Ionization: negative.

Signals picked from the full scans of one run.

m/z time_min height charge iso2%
306.081 3.13 1.5e1 - -
393.103 3.16 2.7e1 - -
101.026 3.16 1.3e1 - -
654.152 3.17 1.6e1 - -
173.876 3.17 5.1e0 - -
103.922 3.18 9.1e0 - -
102.948 3.19 2.1e1 - -
183.015 3.19 1.4e1 - -
162.985 3.20 6.5e0 - -
134.866 3.20 5.1e0 - -
429.985 3.20 2.2e1 - -
108.019 3.20 6.1e0 - -
191.033 3.22 1.4e1 - -
373.048 3.22 1.1e1 - -
358.029 3.23 9.9e0 - -
386.064 3.25 2.6e1 - -
193.055 3.26 3.6e1 - -
102.946 3.26 1.3e1 - -
713.239 3.30 2.7e1 - -
103.922 3.31 1.0e1 - -
173.870 3.32 5.1e0 - -
102.951 3.34 2.0e1 - -
206.978 3.35 1.4e1 - -
420.043 3.35 8.1e0 - -
116.929 3.36 3.0e1 - -
562.068 3.37 2.4e1 - -
372.055 3.38 3.7e1 - -
152.895 3.38 2.2e1 - -
766.072 3.38 1.8e1 - -
980.119 3.39 2.8e1 - -
654.172 3.39 2.0e1 - -
911.122 3.40 3.1e1 - -
609.107 3.40 3.0e1 - -
935.067 3.41 3.3e1 - -
227.029 3.41 2.4e1 - -
952.044 3.41 2.1e1 - -
345.921 3.42 4.1e1 - -
597.945 3.42 3.4e1 - -
152.901 3.42 3.2e1 - -
517.027 3.43 2.6e1 - -
